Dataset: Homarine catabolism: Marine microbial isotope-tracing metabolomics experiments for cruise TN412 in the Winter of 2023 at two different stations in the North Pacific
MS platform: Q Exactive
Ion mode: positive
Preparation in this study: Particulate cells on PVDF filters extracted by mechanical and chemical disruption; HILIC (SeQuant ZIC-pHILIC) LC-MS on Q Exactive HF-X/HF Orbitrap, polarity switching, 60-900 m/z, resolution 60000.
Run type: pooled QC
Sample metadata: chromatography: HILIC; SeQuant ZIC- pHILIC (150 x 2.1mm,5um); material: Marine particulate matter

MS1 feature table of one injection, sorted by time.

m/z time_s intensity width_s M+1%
105.034 3 1.1e5 5 -
97.102 3 1.0e5 6 -
113.097 3 9.2e4 5 -
109.065 3 9.2e4 6 -
67.055 3 7.4e4 5 -
143.143 3 5.9e4 5 -
93.037 3 5.8e4 3 -
131.107 3 5.7e4 5 -
118.069 3 5.6e4 6 -
143.070 3 5.6e4 6 -
139.039 3 5.2e4 4 -
133.101 3 5.2e4 5 -
171.102 3 4.8e4 6 -
116.053 3 4.6e4 5 -
226.053 3 4.4e4 6 -
185.154 3 4.3e4 5 -
155.070 3 4.2e4 5 -
136.053 3 4.0e4 4 -
98.024 3 3.9e4 4 -
185.190 3 3.8e4 4 -
131.070 3 3.6e4 5 -
169.086 3 3.5e4 5 -
155.143 3 3.4e4 5 -
228.069 4 2.4e5 9 -
83.050 4 2.1e5 6 -
151.112 4 2.1e5 6 -
111.081 4 2.1e5 6 -
79.055 4 2.0e5 5 -
127.076 4 1.9e5 6 -
143.107 4 1.8e5 6 -
129.091 4 1.8e5 6 -
121.101 4 1.8e5 6 -
169.122 4 1.6e5 6 -
135.081 4 1.5e5 5 -
127.112 4 1.5e5 6 -
121.029 4 1.4e5 5 -
155.107 4 9.7e4 6 -
157.122 4 9.5e4 5 -
108.045 4 9.3e4 6 -
125.060 4 9.2e4 6 -
115.039 4 8.6e4 4 -
139.075 4 8.1e4 5 -
117.055 4 7.4e4 5 -
167.107 4 6.7e4 5 -
213.278 4 6.5e4 6 -
71.086 4 6.3e4 5 -
184.043 4 6.2e4 6 -
171.138 4 6.0e4 6 -
161.096 4 5.8e4 5 -
199.169 4 5.6e4 6 -
185.117 4 5.2e4 6 -
165.091 4 5.2e4 5 -
163.075 4 4.8e4 6 -
148.039 4 4.6e4 5 -
135.044 4 4.6e4 5 -
133.065 4 4.6e4 5 -
89.024 4 4.3e4 4 -
133.086 4 3.0e4 4 -
81.045 4 2.9e4 5 -
210.058 5 1.7e5 6 -
175.054 5 9.1e4 6 -
123.080 5 6.0e4 6 -
214.906 5 5.4e4 6 -
159.027 5 4.5e4 6 -
100.076 6 2.1e5 25 -
95.019 6 1.4e5 13 -
68.050 6 1.3e5 5 -
99.092 7 2.1e5 6 -
73.077 7 2.1e5 6 -
644.338 7 1.9e5 5 -
174.113 7 1.9e5 7 -
663.848 7 1.8e5 5 -
158.118 7 1.8e5 5 -
75.056 7 1.5e5 9 -
590.857 7 1.3e5 9 -
621.856 7 1.3e5 6 -
154.134 7 1.1e5 5 -
106.087 7 9.6e4 13 -
84.081 7 9.4e4 5 -
136.971 7 8.5e4 10 -
614.811 8 2.2e5 8 -
636.793 8 1.8e5 11 -
884.793 8 1.8e5 10 -
80.050 8 1.8e5 34 -
658.774 8 1.6e5 6 -
862.812 8 1.4e5 5 -
643.838 8 1.4e5 8 -
592.803 8 1.4e5 16 -
509.843 8 1.2e5 7 -
727.820 8 1.2e5 7 -
748.329 8 1.0e5 6 -
129.335 8 9.9e4 12 -
226.905 8 9.2e4 12 -
137.108 8 8.5e4 7 -
698.793 9 1.8e5 10 -
531.824 9 1.4e5 8 -
314.903 10 2.1e5 20 -
685.829 10 1.7e5 13 -
782.775 10 1.2e5 15 -
128.574 10 8.1e4 29 -
66.035 10 6.2e4 34 -
276.915 11 1.8e5 14 -
571.844 11 1.2e5 7 -
811.803 11 1.1e5 9 -
435.182 11 9.7e4 23 -
842.803 11 9.1e4 12 -
292.876 12 1.6e5 21 -
520.355 12 1.3e5 23 -
82.066 12 6.3e4 9 -
80.948 13 7.5e4 20 -
194.085 14 2.3e5 65 -
362.023 14 9.0e4 28 -
335.978 14 8.2e4 7 -
169.980 15 1.6e5 34 -
342.107 15 1.3e5 70 -
126.092 15 5.8e4 10 -
180.160 15 5.7e4 6 -
104.009 16 1.3e5 28 -
60.082 16 7.4e4 29 -
402.016 16 7.2e4 23 -
340.268 17 1.1e5 12 -
484.898 17 7.6e4 37 -
362.093 18 1.4e5 15 -
407.150 18 8.6e4 4 -
285.200 18 8.4e4 41 -
436.342 18 8.2e4 34 -
286.212 18 6.1e4 42 -
210.058 18 5.4e4 7 -
334.944 19 1.5e5 39 -
88.113 19 1.4e5 55 -
108.081 19 9.3e4 28 -
227.309 19 6.4e4 8 -
257.153 19 1.3e5 18 -
358.233 19 8.7e4 19 -
310.061 19 5.1e4 6 -
643.838 20 6.3e4 21 -
135.102 20 6.2e4 24 -
339.346 20 5.5e4 7 -
398.994 20 5.1e4 49 -
162.113 21 8.5e4 22 -
804.757 21 4.8e4 7 -
428.276 22 2.0e5 63 36
112.421 22 5.3e4 13 -
212.033 23 1.4e5 92 -
128.107 23 1.0e5 79 -
769.812 23 9.5e4 11 -
696.821 23 6.4e4 14 -
226.905 23 4.5e4 8 -
357.967 24 6.3e4 16 -
68.050 24 4.4e4 10 -
124.028 24 3.6e4 8 -
252.025 25 9.6e4 32 -
65.020 25 3.0e4 13 -
215.077 27 6.0e4 11 -
294.873 27 4.0e4 6 -
392.287 27 4.0e4 20 -
130.159 29 9.1e4 112 -
166.098 29 4.6e4 16 -
506.880 30 7.0e4 17 -
194.118 30 4.2e4 8 -
112.200 30 4.0e4 7 -
146.980 31 1.5e5 118 -
122.097 31 6.1e4 22 -
89.080 31 6.1e4 8 -
118.123 31 3.4e4 10 -
114.128 31 3.0e4 18 -
106.972 32 9.2e4 22 -
460.269 32 4.4e4 19 -
166.975 33 9.2e4 20 -
97.089 33 5.2e4 43 -
298.922 33 4.6e4 8 -
590.858 33 4.5e4 8 -
105.045 33 5.9e4 23 -
310.061 33 5.3e4 13 -
465.852 33 2.8e4 7 -
152.047 34 3.4e4 5 -
375.971 35 4.2e4 57 -
188.027 37 4.7e4 20 -
91.030 38 9.8e4 28 -
338.056 39 3.7e4 45 -
87.056 39 3.6e4 67 -
405.200 39 3.0e4 7 -
106.053 40 3.2e4 23 -
68.050 41 4.6e4 15 -
112.421 42 5.1e4 14 -
384.402 42 4.5e4 12 -
215.088 42 3.3e4 30 -
107.071 43 3.1e4 20 -
212.074 45 5.0e4 11 -
462.917 45 4.2e4 22 -
727.821 45 4.0e4 9 -
460.269 45 3.3e4 19 -
73.077 45 3.2e4 22 -
151.012 45 2.5e4 12 -
112.421 45 5.0e4 8 -
233.112 45 3.0e4 9 -
110.072 45 2.4e4 27 -
270.038 47 5.1e4 37 -
138.969 47 3.2e4 8 -
193.095 48 4.7e4 48 -
